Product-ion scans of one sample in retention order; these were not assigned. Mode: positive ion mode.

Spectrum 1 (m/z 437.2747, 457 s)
m/z: 403.2820,404.2819,376.2822,248.8660,421.2673,168.0380,202.0870,331.1873,336.2698,403.3305
Relative intensity: 100,45,18,17,17,15,15,15,14,14

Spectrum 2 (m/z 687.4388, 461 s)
m/z: 355.2269,211.1353,263.2018,329.1599,288.9303,352.1505,379.3396,184.0775,379.2155,619.4011
Relative intensity: 100,22,22,20,19,18,18,18,17,17

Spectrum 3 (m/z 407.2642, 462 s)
m/z: 295.1523,169.0459,149.0304,361.2379,169.0278,153.1326,273.2230,296.1508,359.2397,257.1281
Relative intensity: 100,70,69,69,66,65,64,63,61,57

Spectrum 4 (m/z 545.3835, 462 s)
m/z: 305.0232,200.9545,328.8488,376.9665,460.8934,150.0111,531.2554,349.2391,134.0690,392.8961
Relative intensity: 100,92,84,78,78,75,75,73,71,71

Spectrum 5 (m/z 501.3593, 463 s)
m/z: 427.2027,153.0486,301.0836,352.8591,399.2921,417.2044,329.1948,485.0675,228.9498,297.1975
Relative intensity: 100,96,95,95,93,91,86,84,81,81

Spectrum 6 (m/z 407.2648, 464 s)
m/z: 295.1498,132.0998,281.1707,296.1484,184.0749,191.1463,236.2247,232.9480,110.1007,295.0503
Relative intensity: 100,45,40,38,30,27,26,26,25,25

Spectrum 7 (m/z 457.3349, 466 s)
m/z: 155.0816,344.1951,423.2303,332.2204,401.1314,295.2005,309.1623,249.8623,316.1862,367.1391
Relative intensity: 100,98,98,97,95,92,92,89,85,84

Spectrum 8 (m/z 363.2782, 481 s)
m/z: 179.1434,180.1457,95.0889,123.0815,122.9755,179.1783,161.1270,203.1464,105.0723,125.0833
Relative intensity: 100,32,15,8,7,6,5,5,5,5

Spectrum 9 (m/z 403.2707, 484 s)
m/z: 385.2703,386.2746,363.2859,307.2242,273.1420,193.1626,123.1166,161.1318,180.1489,274.1559
Relative intensity: 100,41,30,17,16,10,10,10,10,10

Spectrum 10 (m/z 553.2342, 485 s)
m/z: 205.1594,420.1890,249.1734,506.3515,371.8399,221.1207,385.2735,191.0305,403.2709,232.9325
Relative intensity: 100,88,85,84,75,71,70,68,68,67

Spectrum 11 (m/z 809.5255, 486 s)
m/z: 427.2453,429.2559,403.2821,226.9544,193.1267,184.0782,588.2977,200.9507,362.9218,405.2827
Relative intensity: 100,32,31,30,22,17,15,15,15,15

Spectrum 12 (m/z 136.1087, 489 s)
m/z: 121.0888,120.0809,136.1093,134.0954,106.0729,132.0808,103.0526,122.0903,133.0753,129.8897
Relative intensity: 100,41,31,19,16,14,11,11,9,4

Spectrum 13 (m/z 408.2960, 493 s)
m/z: 250.1781,178.1206,150.0902,108.0446,206.1516,164.1081,266.1708,293.7187,136.0746,248.1624
Relative intensity: 100,39,38,36,30,27,26,22,19,18

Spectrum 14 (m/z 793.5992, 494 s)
m/z: 221.1769,250.1753,266.1720,407.2797,408.2958,362.2981,498.8258,136.0741,220.1882,237.1617
Relative intensity: 100,42,33,32,23,19,18,17,17,17

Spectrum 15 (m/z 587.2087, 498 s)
m/z: 543.2292,544.2445,527.2146,223.1039,525.2814,528.1921,175.1391,139.0363,584.3864,301.2152
Relative intensity: 100,67,59,58,49,49,47,45,45,44

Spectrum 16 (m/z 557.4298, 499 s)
m/z: 301.2138,158.9596,302.2157,303.2224,380.2462,215.0392,200.9488,514.1254,403.1473,240.9157
Relative intensity: 100,18,16,15,9,9,9,8,8,8

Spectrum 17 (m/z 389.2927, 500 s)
m/z: 179.1429,135.0822,177.1248,107.0855,193.1608,123.0779,179.1648,333.1747,131.0821,121.1001
Relative intensity: 100,25,23,23,20,19,15,14,14,14

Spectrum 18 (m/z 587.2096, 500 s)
m/z: 543.2403,483.2180,511.2332,584.3127,184.0754,329.2486,221.1724,267.0989,544.2464,423.2256
Relative intensity: 100,94,48,46,46,37,35,35,33,30

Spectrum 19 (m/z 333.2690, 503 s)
m/z: 121.1012,135.1167,107.0871,91.0552,157.1015,163.1527,131.0861,109.0993,105.0700,161.0979
Relative intensity: 100,67,60,53,43,40,35,32,31,29

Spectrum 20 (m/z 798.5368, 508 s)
m/z: 184.0739,226.9410,781.5402,122.1053,447.8442,149.1346,407.1765,225.1743,226.2596,104.1057
Relative intensity: 100,12,10,9,9,9,9,9,9,9

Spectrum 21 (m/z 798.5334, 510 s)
m/z: 184.0741,294.9402,443.2643,226.9564,288.9285,311.9321,441.7781,104.1075,398.8855,173.1373
Relative intensity: 100,17,14,10,10,10,10,9,9,8

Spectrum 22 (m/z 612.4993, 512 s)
m/z: 297.2050,177.1608,200.9577,298.2095,121.0587,195.1737,530.9475,236.9197,310.9146,123.1169
Relative intensity: 100,40,33,32,31,30,29,27,27,26

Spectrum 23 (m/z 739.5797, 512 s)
m/z: 381.2957,382.3000,429.1466,383.2997,398.8983,378.2964,294.9445,208.1121,378.3343,489.3595
Relative intensity: 100,35,14,13,13,11,11,11,11,11

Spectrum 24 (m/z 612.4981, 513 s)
m/z: 297.2049,298.2143,177.1658,253.1512,181.0866,196.1842,351.1755,257.1151,217.1045,131.0832
Relative intensity: 100,96,71,49,48,44,42,41,41,40

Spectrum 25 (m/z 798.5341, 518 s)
m/z: 184.0742,185.0783,391.2363,530.8062,109.0988,621.4623,441.8681,320.8646,398.9073,433.2220
Relative intensity: 100,23,12,11,11,10,10,10,10,10

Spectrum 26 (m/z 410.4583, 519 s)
m/z: 408.1939,175.1128,186.2233,215.2582,273.1539,307.1400,237.1651,213.1204,214.2549,242.2843
Relative intensity: 100,88,87,60,59,59,56,55,55,55

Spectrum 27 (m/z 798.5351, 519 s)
m/z: 184.0760,388.8435,252.1707,601.8195,185.0797,347.2002,200.9460,437.1823,476.8935,226.9512
Relative intensity: 100,27,23,22,20,20,19,19,19,18

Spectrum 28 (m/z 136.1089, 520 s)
m/z: 121.0895,120.0816,134.0985,108.0783,133.0821,94.0652,117.0589,122.0857,104.0454,106.0649
Relative intensity: 100,54,18,13,12,11,11,11,11,11

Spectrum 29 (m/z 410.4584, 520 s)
m/z: 186.2221,151.0757,329.3287,205.0459,295.1600,181.0909,214.2491,242.2860,392.1861,207.9543
Relative intensity: 100,55,49,47,46,44,42,41,40,37

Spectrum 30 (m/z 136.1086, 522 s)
m/z: 121.0895,136.1115,120.0801,106.0649,122.0916,134.0972,107.0750,108.0826,119.0742,118.0732
Relative intensity: 100,34,26,19,18,17,16,10,10,9

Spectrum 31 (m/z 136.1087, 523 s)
m/z: 121.0904,106.0653,120.0828,122.0921,134.0967,107.0714,103.0552,94.0983,94.0655,118.0671
Relative intensity: 100,37,26,26,15,12,11,10,9,9

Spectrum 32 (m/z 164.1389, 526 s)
m/z: 135.1047,134.0961,120.0817,105.0469,122.1020,137.1142,108.0806,146.1006,148.1123,115.0588
Relative intensity: 100,55,39,25,25,23,22,22,20,19

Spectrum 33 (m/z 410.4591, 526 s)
m/z: 162.9397,158.1954,225.1033,195.1017,169.0513,234.1044,158.9724,240.2709,273.1871,174.9340
Relative intensity: 100,97,76,68,61,61,59,59,59,58

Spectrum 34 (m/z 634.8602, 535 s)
m/z: 226.9546,158.9650,320.8651,509.1076,119.0855,279.1835,298.9338,199.1001,295.9443,175.1500
Relative intensity: 100,28,22,16,15,14,14,13,13,12

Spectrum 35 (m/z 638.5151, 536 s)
m/z: 226.9531,158.9594,355.2722,304.9197,502.2652,163.1093,350.2932,227.9672,148.9385,286.1699
Relative intensity: 100,42,30,28,26,24,23,22,22,22

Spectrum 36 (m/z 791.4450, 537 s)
m/z: 226.9502,517.2822,789.5498,242.9296,158.9671,588.1256,199.1473,545.0960,594.8727,447.9300
Relative intensity: 100,49,45,44,37,36,35,35,34,34

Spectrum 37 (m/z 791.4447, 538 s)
m/z: 329.2405,226.9552,184.0718,687.6675,731.4858,220.1414,255.9392,437.2699,494.2812,315.0024
Relative intensity: 100,96,68,64,56,55,54,50,50,47

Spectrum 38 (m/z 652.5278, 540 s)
m/z: 207.1761,243.9446,158.9635,226.9551,301.9545,354.2699,95.0851,462.2866,230.9265,175.9615
Relative intensity: 100,100,96,54,42,40,38,38,37,37

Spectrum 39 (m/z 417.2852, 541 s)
m/z: 385.2671,386.2822,363.2922,387.2678,151.1339,364.2878,121.0562,197.0794,331.3098,267.1312
Relative intensity: 100,41,23,21,18,18,15,14,14,14

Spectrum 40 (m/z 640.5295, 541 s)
m/z: 297.2081,638.5238,267.2692,226.9529,126.1023,637.7785,298.2130,518.4912,216.9275,281.1005
Relative intensity: 100,88,52,49,41,38,36,36,35,35

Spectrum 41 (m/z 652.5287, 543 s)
m/z: 226.9535,368.2974,309.2098,310.9255,158.9672,245.1726,394.9146,227.9606,405.1480,139.1490
Relative intensity: 100,55,44,39,39,34,33,33,31,30

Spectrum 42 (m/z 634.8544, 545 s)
m/z: 226.9532,158.9661,631.4288,91.0516,132.9950,297.1636,279.1729,298.9055,618.5233,612.0713
Relative intensity: 100,32,20,15,14,13,12,12,12,12

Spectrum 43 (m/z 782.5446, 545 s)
m/z: 184.0755,764.5614,185.0746,765.5575,104.1058,226.9470,216.9286,200.9568,423.3373,252.9866
Relative intensity: 100,28,11,10,8,8,8,7,7,7

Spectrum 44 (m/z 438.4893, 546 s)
m/z: 177.1332,335.2202,381.1626,205.0830,167.0079,378.2271,233.0820,436.2632,191.0475,432.0212
Relative intensity: 100,93,75,71,64,61,56,54,50,49

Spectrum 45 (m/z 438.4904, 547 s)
m/z: 172.1362,241.0823,214.2486,232.9056,371.1425,153.0585,122.0944,186.2286,215.2579,236.9228
Relative intensity: 100,84,75,71,70,68,64,61,55,54

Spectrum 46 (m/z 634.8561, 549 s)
m/z: 226.9496,158.9641,376.1897,227.9543,155.0916,367.3147,369.2548,360.2584,267.2034,135.0847
Relative intensity: 100,38,28,22,21,20,20,19,18,17

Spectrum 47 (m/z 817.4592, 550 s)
m/z: 757.4945,515.2706,616.3309,543.2960,706.7504,217.0834,362.9138,360.3257,486.3212,472.8936
Relative intensity: 100,87,74,70,65,63,63,62,62,60

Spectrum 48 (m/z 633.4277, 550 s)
m/z: 226.9529,158.9698,447.3847,293.1407,280.9005,358.9030,359.2574,147.0782,491.8138,294.9487
Relative intensity: 100,16,15,14,13,12,12,11,11,11

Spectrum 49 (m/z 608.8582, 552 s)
m/z: 200.9537,393.2853,393.2926,413.2583,336.9216,174.9569,235.1332,136.1157,241.1993,253.1442
Relative intensity: 100,24,23,22,19,16,15,14,14,14

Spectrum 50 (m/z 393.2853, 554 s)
m/z: 149.0250,150.0246,281.1715,221.1167,109.0218,234.1192,391.2488,251.0878,305.2421,334.1715
Relative intensity: 100,27,26,19,18,16,16,16,16,14

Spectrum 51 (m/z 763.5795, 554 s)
m/z: 393.2979,394.3006,184.0759,158.9661,395.2979,352.8931,369.2038,216.9209,362.9228,729.0026
Relative intensity: 100,51,11,10,9,9,7,7,7,6

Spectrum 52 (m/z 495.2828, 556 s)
m/z: 226.9534,158.0919,351.1443,90.9772,153.0531,393.3008,190.0632,220.9412,220.1315,464.6931
Relative intensity: 100,73,64,60,60,60,55,55,54,54

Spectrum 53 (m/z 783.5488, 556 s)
m/z: 393.2967,184.0749,413.2670,394.3021,106.9574,226.9566,310.9427,395.3043,242.9236,514.9014
Relative intensity: 100,60,42,32,26,25,19,19,19,19

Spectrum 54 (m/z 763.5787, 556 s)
m/z: 393.2916,184.0761,226.9489,362.9313,430.9156,394.2946,425.1432,403.2935,760.4870,413.2578
Relative intensity: 100,38,36,27,26,22,22,20,19,19

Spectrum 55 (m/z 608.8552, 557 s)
m/z: 200.9529,226.9581,606.4769,158.9653,172.1257,438.4975,576.8759,141.0993,136.1089,201.9608
Relative intensity: 100,39,33,27,23,20,20,19,18,18

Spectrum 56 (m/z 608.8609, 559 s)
m/z: 200.9548,201.9568,226.9516,448.3749,235.1309,158.9621,270.9803,298.9119,320.8694,254.1143
Relative intensity: 100,26,19,18,18,17,17,16,16,15

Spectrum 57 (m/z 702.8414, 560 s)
m/z: 226.9525,362.9263,294.9387,430.9122,490.8788,353.2626,551.1564,336.9268,261.1061,414.2787
Relative intensity: 100,35,29,23,14,13,13,11,11,10

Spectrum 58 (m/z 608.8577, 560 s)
m/z: 200.9529,226.9494,221.1754,150.1326,333.1493,143.0872,190.9921,297.2007,135.0036,298.8498
Relative intensity: 100,19,17,16,16,15,15,15,14,14

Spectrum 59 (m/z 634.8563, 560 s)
m/z: 226.9526,158.9672,107.9664,277.1575,305.2154,263.1263,420.3157,373.1922,632.4929,364.9228
Relative intensity: 100,41,19,19,19,16,16,16,15,15

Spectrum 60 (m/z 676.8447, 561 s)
m/z: 200.9518,226.9506,336.9288,268.9403,231.1657,249.9223,265.9677,563.4524,242.9419,618.4835
Relative intensity: 100,41,32,19,16,15,15,14,14,14

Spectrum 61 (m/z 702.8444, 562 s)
m/z: 226.9517,362.9298,158.9652,326.8982,372.9651,404.3217,120.0903,175.0305,268.9395,228.9554
Relative intensity: 100,42,38,19,18,18,17,16,15,15

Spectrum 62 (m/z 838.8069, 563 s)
m/z: 226.9524,362.9271,430.9160,294.9390,566.8791,431.9067,498.8919,362.9647,153.0508,158.9635
Relative intensity: 100,62,56,30,29,28,26,26,22,21

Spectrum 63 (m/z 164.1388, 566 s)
m/z: 135.1057,134.0967,148.1119,149.1191,120.0816,121.0872,164.1412,136.1066,120.0644,149.1810
Relative intensity: 100,76,38,28,24,23,15,13,12,11

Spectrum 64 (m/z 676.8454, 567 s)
m/z: 200.9529,336.9310,226.9513,107.0504,544.9332,307.1897,618.5032,320.8571,310.9182,244.9573
Relative intensity: 100,46,34,20,20,19,19,19,18,18

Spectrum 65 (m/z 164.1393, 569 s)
m/z: 135.1049,134.0960,164.1427,148.1148,149.1190,120.0805,103.0523,121.0855,131.0748,137.1113
Relative intensity: 100,57,31,28,19,12,12,12,12,11

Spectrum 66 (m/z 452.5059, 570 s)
m/z: 450.2981,323.1383,256.3014,228.2755,263.1294,242.0810,433.2535,97.0982,441.0428,150.1033
Relative intensity: 100,85,82,81,79,75,74,72,67,65

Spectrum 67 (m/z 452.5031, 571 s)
m/z: 311.1740,337.1718,401.3066,173.0748,228.2697,204.9288,140.9598,242.2795,289.1524,214.2545
Relative intensity: 100,90,89,77,77,74,66,66,66,64

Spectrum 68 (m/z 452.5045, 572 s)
m/z: 293.1496,337.1320,265.1062,257.1151,450.4216,177.1093,347.1778,221.1078,408.2057,242.2767
Relative intensity: 100,79,78,68,67,64,61,60,58,57

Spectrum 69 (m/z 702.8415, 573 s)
m/z: 226.9519,362.9302,294.9399,158.9655,218.9203,500.8637,396.3073,447.3139,498.8170,164.0810
Relative intensity: 100,39,27,22,17,16,13,13,12,12

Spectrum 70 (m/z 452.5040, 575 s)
m/z: 184.8892,315.1994,449.3614,325.1557,377.2052,182.8921,403.0506,230.9202,386.1865,200.9549
Relative intensity: 100,100,100,91,89,87,85,81,76,72

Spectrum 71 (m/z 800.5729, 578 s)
m/z: 226.9516,441.3009,158.9640,495.0882,378.9176,570.4724,129.9900,362.9324,378.8905,320.9296
Relative intensity: 100,78,56,47,43,41,40,40,40,40

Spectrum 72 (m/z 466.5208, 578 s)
m/z: 158.9644,398.3679,331.1165,464.2805,169.0904,150.0677,249.1624,242.2951,464.5250,357.1541
Relative intensity: 100,60,58,57,56,51,51,50,48,45

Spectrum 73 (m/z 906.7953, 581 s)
m/z: 430.9175,226.9534,498.9045,634.8886,362.9265,566.8837,200.9490,98.0560,502.8366,516.9411
Relative intensity: 100,98,66,36,27,27,21,21,20,20

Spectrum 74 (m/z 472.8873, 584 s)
m/z: 200.9529,201.9534,200.9999,121.0634,413.2886,158.9653,358.9008,471.2594,195.0962,416.2758
Relative intensity: 100,23,16,15,14,13,12,11,11,11

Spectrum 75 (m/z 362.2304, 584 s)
m/z: 158.9666,226.9493,232.0687,160.9710,107.0836,324.3608,232.2204,227.9609,203.0507,360.3765
Relative intensity: 100,93,43,41,40,38,35,32,30,29

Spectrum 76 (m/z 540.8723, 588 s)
m/z: 200.9534,158.9633,291.8827,230.9231,268.9675,335.0771,297.2039,336.9339,362.9180,279.0889
Relative intensity: 100,20,14,13,13,13,13,12,12,12

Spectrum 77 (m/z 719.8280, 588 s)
m/z: 226.9521,158.9651,446.9050,175.9612,200.9543,446.8165,529.4799,683.8190,243.9403,393.2934
Relative intensity: 100,26,20,18,16,16,16,16,16,16

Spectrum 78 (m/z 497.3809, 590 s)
m/z: 158.9647,226.9521,343.2528,224.9311,294.9448,237.1375,455.3160,495.3125,279.1929,430.3187
Relative intensity: 100,53,12,11,11,10,10,10,10,9

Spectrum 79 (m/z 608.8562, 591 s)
m/z: 200.9523,226.9521,336.9271,201.9621,158.9655,310.9184,557.8264,605.4476,327.2340,200.9855
Relative intensity: 100,25,21,13,13,12,11,10,10,10

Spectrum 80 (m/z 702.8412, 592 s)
m/z: 226.9520,430.9196,362.9275,228.9583,294.9438,158.9655,319.1913,216.9184,361.1850,282.1269
Relative intensity: 100,11,11,9,8,6,5,5,5,5

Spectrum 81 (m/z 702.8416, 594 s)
m/z: 226.9532,362.9246,294.9409,227.9557,158.9680,430.9191,135.1240,296.8683,263.1201,265.8160
Relative intensity: 100,47,17,14,13,10,9,8,8,7

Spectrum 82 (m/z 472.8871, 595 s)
m/z: 200.9536,471.3144,226.9508,318.2385,135.0001,202.9877,266.9236,471.2549,336.9231,243.9397
Relative intensity: 100,40,29,17,17,17,16,16,16,15

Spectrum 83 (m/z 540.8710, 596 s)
m/z: 200.9543,123.0467,158.9665,459.3491,150.1334,539.2772,516.8876,481.2811,129.9863,308.2055
Relative intensity: 100,21,21,21,20,20,19,18,17,17

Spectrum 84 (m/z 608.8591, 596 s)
m/z: 200.9536,336.9331,226.9578,158.9657,475.3878,310.9261,135.0112,361.2160,184.9820,173.0781
Relative intensity: 100,39,29,19,17,16,16,16,15,15

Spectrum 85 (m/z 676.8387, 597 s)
m/z: 200.9538,336.9322,404.9233,158.9745,265.9685,293.1541,226.9497,270.9828,228.9720,430.9312
Relative intensity: 100,27,20,18,13,12,12,12,12,11

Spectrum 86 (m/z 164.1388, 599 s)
m/z: 135.1048,134.0977,149.1221,120.0848,148.1155,136.1375,121.0873,137.1145,108.0808,110.0636
Relative intensity: 100,61,30,25,15,11,10,10,10,9

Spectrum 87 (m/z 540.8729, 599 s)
m/z: 200.9540,158.9633,508.2732,539.2934,172.0978,479.4059,244.9738,129.9875,266.9866,125.0260
Relative intensity: 100,33,27,22,21,18,18,18,18,17

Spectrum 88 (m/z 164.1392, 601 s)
m/z: 134.0970,135.1040,149.1189,148.1134,164.1418,120.0804,121.0883,122.0917,122.1071,93.0676
Relative intensity: 100,99,35,19,15,13,11,9,8,8

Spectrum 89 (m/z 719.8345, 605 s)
m/z: 226.9514,243.9423,379.9202,294.9457,245.1256,242.9273,227.9660,404.9345,336.9385,174.9501
Relative intensity: 100,48,43,39,34,27,23,21,19,18

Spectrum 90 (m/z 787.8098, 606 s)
m/z: 226.9532,310.9320,336.9313,379.9099,451.0699,378.9138,177.1259,354.0544,378.9487,242.9256
Relative intensity: 100,27,24,23,23,22,20,20,19,17

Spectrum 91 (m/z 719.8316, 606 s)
m/z: 226.9530,158.9668,310.9300,243.9433,379.9169,378.9050,514.8919,383.9043,716.4701,106.9479
Relative intensity: 100,46,26,24,20,18,17,16,15,15

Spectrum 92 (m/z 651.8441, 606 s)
m/z: 226.9530,243.9418,200.9546,158.9637,649.9175,388.7468,311.9266,630.7462,174.9446,158.9903
Relative intensity: 100,57,25,23,21,20,20,20,19,19

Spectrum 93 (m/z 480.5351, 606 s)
m/z: 135.0021,275.1616,191.9268,216.9299,264.8967,301.2060,364.8490,423.4453,194.0999,222.9175
Relative intensity: 100,98,92,92,87,85,82,79,77,77

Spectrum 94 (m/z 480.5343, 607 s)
m/z: 158.9624,478.5080,167.0828,190.9214,350.9662,391.2850,136.0862,464.2755,140.9769,194.1328
Relative intensity: 100,98,97,89,87,87,85,85,84,84

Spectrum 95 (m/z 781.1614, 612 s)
m/z: 226.9505,271.1123,300.7841,430.9111,515.9058,441.2997,106.9539,379.9193,374.9527,453.1806
Relative intensity: 100,45,40,38,38,38,37,37,36,36

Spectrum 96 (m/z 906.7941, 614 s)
m/z: 226.9526,498.9059,566.8961,430.9150,362.9302,294.9395,158.9633,702.8671,431.9232,243.9458
Relative intensity: 100,90,87,64,47,39,31,25,23,19

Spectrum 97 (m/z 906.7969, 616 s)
m/z: 430.9152,158.9634,226.9539,362.9267,634.8815,566.8880,498.9025,200.9543,294.9372,472.9074
Relative intensity: 100,49,47,44,38,37,35,29,23,19

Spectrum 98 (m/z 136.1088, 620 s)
m/z: 121.0890,120.0819,122.0916,106.0659,134.0968,107.0725,118.0662,92.0495,119.0735,104.0187
Relative intensity: 100,54,25,23,20,7,7,5,5,5

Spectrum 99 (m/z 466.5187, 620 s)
m/z: 242.2926,226.9583,407.2058,259.1107,464.2968,463.3344,158.9645,239.1309,243.2818,298.9197
Relative intensity: 100,95,91,84,75,72,67,66,64,62

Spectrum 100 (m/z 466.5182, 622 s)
m/z: 333.1977,242.2802,129.9909,407.2459,197.9778,401.2839,405.2651,135.0040,328.2250,449.2067
Relative intensity: 100,98,94,94,91,91,89,81,81,80

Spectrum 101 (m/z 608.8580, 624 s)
m/z: 200.9508,226.9551,336.9300,270.9749,129.9909,606.4219,158.9648,242.9276,279.1295,245.1286
Relative intensity: 100,17,13,12,11,10,8,8,8,7

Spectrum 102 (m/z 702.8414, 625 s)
m/z: 226.9526,362.9278,158.9671,430.9195,227.9589,90.9758,294.9417,399.0110,242.9406,498.9059
Relative intensity: 100,25,23,21,13,9,8,8,8,8

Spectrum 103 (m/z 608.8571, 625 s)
m/z: 336.9281,200.9560,404.9208,265.9628,472.9069,226.9518,294.9486,226.9828,143.1758,336.9683
Relative intensity: 100,61,47,32,32,31,29,21,17,16

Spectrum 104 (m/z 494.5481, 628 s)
m/z: 492.5560,179.0759,136.0103,294.9536,462.3759,261.1857,209.0852,444.8123,270.3147,193.0843
Relative intensity: 100,83,73,72,71,66,63,58,57,54

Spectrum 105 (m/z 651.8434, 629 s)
m/z: 226.9530,243.9435,200.9650,481.2177,294.9359,227.1425,235.1451,216.9184,648.4187,649.4376
Relative intensity: 100,41,23,23,22,21,20,20,19,19

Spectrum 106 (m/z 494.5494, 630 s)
m/z: 226.9442,158.9624,435.2295,357.1487,158.9824,381.2978,113.1329,135.0457,492.5545,386.1841
Relative intensity: 100,91,59,58,57,52,50,50,47,45

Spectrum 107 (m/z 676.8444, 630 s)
m/z: 200.9528,336.9290,226.9547,265.9649,379.9193,270.9816,404.9223,158.9639,366.8962,267.0154
Relative intensity: 100,66,41,30,26,24,23,20,17,16

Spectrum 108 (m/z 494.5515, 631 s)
m/z: 210.8832,383.2946,334.7975,226.9486,336.8105,415.2036,227.1469,269.0643,273.1866,293.2075
Relative intensity: 100,97,88,84,84,83,81,80,77,77

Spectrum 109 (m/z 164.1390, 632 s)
m/z: 134.0982,135.1048,149.1203,148.1136,147.1030,120.0821,121.0857,106.0628,132.0788,116.0472
Relative intensity: 100,86,20,17,14,11,8,7,7,6

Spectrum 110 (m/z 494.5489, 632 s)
m/z: 181.0860,251.1008,357.1422,307.2277,243.2819,492.2309,224.9741,312.8659,90.9796,158.9699
Relative intensity: 100,76,76,74,73,73,72,69,68,68

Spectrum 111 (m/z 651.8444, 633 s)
m/z: 226.9512,158.9659,336.9338,227.9609,648.4153,261.0717,270.9779,589.5078,649.4466,244.9859
Relative intensity: 100,22,22,15,15,15,14,13,13,13

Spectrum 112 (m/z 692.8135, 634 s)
m/z: 226.9546,352.9026,158.9635,216.9237,336.9281,200.9527,129.9922,362.9223,133.9819,555.8275
Relative intensity: 100,33,27,20,20,20,18,17,16,16

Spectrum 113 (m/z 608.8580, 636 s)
m/z: 200.9532,268.9421,226.9532,336.9231,354.1919,158.9707,311.9281,430.8310,135.1150,221.1139
Relative intensity: 100,21,20,19,19,15,13,13,13,13

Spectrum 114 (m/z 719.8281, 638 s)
m/z: 226.9521,447.9013,379.9248,515.8882,378.9043,158.9682,200.9552,430.9088,514.8957,376.3074
Relative intensity: 100,34,32,29,28,27,25,25,21,18

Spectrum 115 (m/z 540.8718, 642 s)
m/z: 200.9529,226.9518,135.0042,270.9842,266.9649,539.3586,294.9449,223.0951,129.9874,201.0420
Relative intensity: 100,23,15,11,10,10,9,9,9,9

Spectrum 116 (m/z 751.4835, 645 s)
m/z: 349.1993,245.1151,221.1134,403.2800,226.9532,350.2052,158.9671,270.9710,349.2799,420.8897
Relative intensity: 100,100,83,80,40,36,34,28,22,21

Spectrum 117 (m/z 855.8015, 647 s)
m/z: 226.9505,362.9288,498.8923,582.8966,515.8964,582.8569,430.9247,378.9249,590.1566,158.9664
Relative intensity: 100,43,28,26,26,26,23,21,18,18

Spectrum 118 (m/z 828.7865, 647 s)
m/z: 226.9501,158.9682,488.8688,294.9413,498.9017,270.9730,624.8235,578.0219,486.8954,362.9200
Relative intensity: 100,37,37,35,28,24,23,22,21,21

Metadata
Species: Acropora yongei
Mass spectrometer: maXis
Method: C18 UPLC, positive ESI, maXis Q-TOF
Material: coral tissue extract
Extract: 70% methanol
Dataset: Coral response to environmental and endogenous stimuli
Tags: coral, bleaching, growth, ontogeny
